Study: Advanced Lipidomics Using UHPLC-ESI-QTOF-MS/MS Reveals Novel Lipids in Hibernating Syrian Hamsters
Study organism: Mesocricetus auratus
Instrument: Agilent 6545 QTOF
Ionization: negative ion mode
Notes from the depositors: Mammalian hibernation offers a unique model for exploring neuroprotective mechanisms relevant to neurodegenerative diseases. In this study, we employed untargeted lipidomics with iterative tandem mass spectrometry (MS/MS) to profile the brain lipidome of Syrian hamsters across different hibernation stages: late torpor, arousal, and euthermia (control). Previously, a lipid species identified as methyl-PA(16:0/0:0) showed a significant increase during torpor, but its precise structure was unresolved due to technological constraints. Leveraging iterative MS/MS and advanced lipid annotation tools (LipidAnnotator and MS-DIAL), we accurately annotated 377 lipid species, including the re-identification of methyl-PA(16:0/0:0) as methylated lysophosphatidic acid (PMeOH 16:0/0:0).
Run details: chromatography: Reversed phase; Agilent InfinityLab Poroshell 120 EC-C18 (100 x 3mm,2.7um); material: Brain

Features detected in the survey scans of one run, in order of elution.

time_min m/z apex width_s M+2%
13.37 905.847 8.5e2 4 -
13.37 130.943 6.0e2 5 -
13.38 195.025 5.6e2 6 -
13.40 482.319 8.1e2 8 -
13.40 551.029 1.6e3 2 -
13.41 306.218 7.4e2 8 -
13.41 93.034 5.7e2 6 -
13.42 421.202 7.7e2 2 -
13.43 341.197 7.4e2 2 -
13.45 327.183 7.7e2 48 -
13.45 353.200 6.0e2 2 -
13.45 551.025 1.8e3 55 -
13.45 485.002 7.9e2 52 -
13.47 892.832 6.6e2 10 -
13.48 983.019 1.4e3 2 -
13.49 1038.891 6.7e2 3 -
13.49 131.034 7.0e2 20 -
13.50 341.200 6.1e2 3 -
13.51 781.747 8.7e2 5 -
13.51 715.019 7.1e2 32 -
13.51 633.019 1.2e3 18 -
13.52 348.014 5.9e2 80 -
13.53 732.983 7.4e2 59 -
13.54 780.744 1.5e3 5 -
13.55 824.770 1.0e3 7 -
13.56 227.201 1.5e3 124 -
13.56 1090.922 8.3e2 6 -
13.56 605.019 7.0e2 12 -
13.56 792.744 9.1e2 6 -
13.56 938.989 5.8e2 87 -
13.57 232.170 9.7e2 3 -
13.57 482.298 7.1e2 18 -
13.57 888.801 6.8e2 4 -
13.58 549.561 1.1e3 6 -
13.58 793.747 6.0e2 6 -
13.60 482.321 8.8e2 17 -
13.61 868.002 6.3e2 32 -
13.61 96.960 6.2e2 7 -
13.62 523.034 1.3e3 121 -
13.63 237.080 5.8e2 19 -
13.63 906.838 8.6e2 10 -
13.65 905.828 1.2e3 6 -
13.66 551.009 1.9e3 1 -
13.66 553.005 6.3e2 7 -
13.67 101.934 3.6e3 340 -
13.69 399.023 8.7e2 14 -
13.69 83.930 7.3e2 2 -
13.71 93.034 6.1e2 21 -
13.71 1079.976 5.8e2 54 -
13.71 353.203 5.7e2 4 -
13.73 890.817 3.4e3 4 20
13.73 551.027 1.9e3 7 -
13.73 771.017 1.0e3 299 -
13.73 893.793 7.6e2 4 -
13.73 313.167 6.2e2 14 -
13.74 794.759 1.9e3 9 -
13.75 839.789 7.2e2 10 -
13.75 1053.884 1.1e3 4 41
13.76 773.003 6.0e2 13 -
13.76 280.978 6.1e2 49 -
13.77 838.785 1.1e3 9 -
13.78 704.987 5.7e2 6 -
13.79 933.878 6.6e2 3 -
13.82 982.995 2.3e3 314 -
13.82 563.577 7.0e2 9 -
13.84 633.015 1.2e3 3 -
13.84 298.155 6.5e2 3 -
13.84 224.022 6.5e2 6 -
13.84 131.034 5.6e2 11 -
13.85 482.320 6.4e2 2 -
13.85 84.028 5.6e2 14 -
13.86 778.590 6.0e2 10 -
13.87 920.863 7.3e2 8 -
13.87 892.833 7.1e2 6 -
13.88 304.047 7.0e2 2 -
13.89 537.029 7.4e2 8 -
13.89 936.858 5.7e2 9 -
13.90 313.166 6.1e2 10 -
13.92 146.965 1.5e3 7 -
13.93 101.060 5.9e2 13 -
13.94 122.969 1.3e3 44 -
13.94 80.917 7.0e2 4 -
13.94 341.198 6.7e2 26 -
13.96 482.297 7.1e2 21 -
13.97 808.775 9.5e2 8 -
13.98 633.019 1.1e3 21 -
13.98 715.023 6.3e2 3 -
13.99 690.998 8.6e2 119 -
14.00 715.018 8.2e2 18 -
14.01 983.019 1.4e3 1 -
14.04 605.021 7.4e2 35 -
14.05 239.128 5.7e2 5 -
14.07 257.239 1.6e3 201 -
14.07 120.923 6.0e2 5 -
14.08 778.600 6.7e2 12 -
14.09 633.017 1.1e3 8 -
14.10 933.860 8.6e2 7 -
14.11 298.156 6.4e2 22 -
14.11 101.060 5.8e2 1 -
14.11 353.203 6.6e2 15 -
14.11 934.872 6.0e2 9 -
14.11 338.239 8.0e2 6 -
14.11 501.241 6.2e2 39 -
14.12 551.024 1.9e3 26 -
14.12 773.005 5.9e2 22 -
14.14 362.981 8.5e2 18 -
14.14 171.138 6.4e2 9 -
14.16 983.993 5.9e2 14 -
14.17 513.991 7.5e2 7 -
14.17 98.939 1.9e3 55 -
14.17 633.019 1.2e3 19 -
14.19 116.972 2.4e3 330 -
14.19 551.026 2.1e3 23 -
14.19 813.007 1.0e3 19 -
14.19 692.969 6.9e2 66 -
14.21 918.848 6.0e2 4 -
14.21 313.166 5.7e2 11 -
14.22 823.794 7.1e2 11 -
14.22 213.185 8.0e2 9 -
14.23 171.102 1.0e3 19 -
14.23 450.330 1.2e3 40 -
14.25 965.998 5.9e2 34 -
14.27 822.791 1.2e3 8 -
14.28 778.590 6.1e2 11 -
14.29 687.022 6.0e2 13 -
14.30 297.243 1.3e3 98 -
14.32 365.267 2.1e3 271 -
14.36 715.018 7.4e2 8 -
14.36 920.864 5.9e2 8 -
14.36 143.021 6.3e2 3 -
14.37 732.982 8.8e2 61 -
14.37 393.171 8.4e2 14 -
14.39 242.176 7.3e2 7 -
14.39 341.199 6.5e2 30 -
14.40 964.890 6.2e2 8 -
14.41 253.082 8.6e2 4 -
14.41 327.182 7.9e2 20 -
14.41 605.030 6.0e2 2 -
14.41 119.946 7.7e2 7 -
14.41 482.298 7.9e2 12 -
14.42 482.320 9.0e2 41 -
14.42 444.984 1.1e3 124 -
14.42 699.477 6.1e2 19 -
14.43 773.005 7.0e2 22 -
14.46 605.019 6.7e2 8 -
14.47 353.202 5.8e2 6 -
14.47 84.028 5.7e2 6 -
14.48 241.217 1.6e3 157 -
14.49 605.021 6.1e2 3 -
14.50 79.957 6.7e2 3 -
14.50 389.291 7.4e2 6 -
14.52 102.932 1.3e3 14 -
14.54 447.270 9.6e2 54 -
14.55 341.269 6.2e2 19 -
14.56 270.251 6.1e2 5 -
14.58 605.020 7.4e2 12 -
14.59 509.020 7.1e2 39 -
14.60 319.016 6.9e2 12 -
14.60 1004.025 5.7e2 26 -
14.61 403.264 9.5e2 6 -
14.62 237.080 5.7e2 38 -
14.64 309.173 1.2e3 17 -
14.64 715.018 8.7e2 58 -
14.64 433.317 7.2e2 13 -
14.65 297.152 2.5e3 343 -
14.65 263.012 6.3e2 6 -
14.65 983.993 7.1e2 25 -
14.67 446.962 6.7e2 5 -
14.67 441.033 2.5e3 343 -
14.69 341.198 6.6e2 19 -
14.70 482.298 6.5e2 11 -
14.72 471.002 6.4e2 10 -
14.73 482.321 7.4e2 14 -
14.79 338.238 5.6e2 34 -
14.79 551.009 1.7e3 8 -
14.79 366.270 6.1e2 59 -
14.80 773.018 5.6e2 1 -
14.80 131.034 6.2e2 42 -
14.80 130.943 6.2e2 7 -
14.81 900.944 6.9e2 12 -
14.81 850.823 5.9e2 8 -
14.82 938.989 6.1e2 21 -
14.83 171.138 6.2e2 13 -
14.85 551.009 1.5e3 2 -
14.85 143.021 6.2e2 18 -
14.87 868.002 6.7e2 5 -
14.87 451.451 5.8e2 4 -
14.88 299.258 7.4e2 18 -
14.89 239.067 1.3e3 21 -
14.89 93.034 6.0e2 23 -
14.92 482.297 6.3e2 15 -
14.93 113.022 9.8e2 5 -
14.93 605.021 7.2e2 13 -
14.94 353.203 6.9e2 15 -
14.96 816.959 9.2e2 6 -
14.99 983.019 1.4e3 9 -
14.99 948.895 6.6e2 8 -
15.00 729.027 9.2e2 205 -
15.01 551.009 1.5e3 1 -
15.01 130.944 6.6e2 6 -
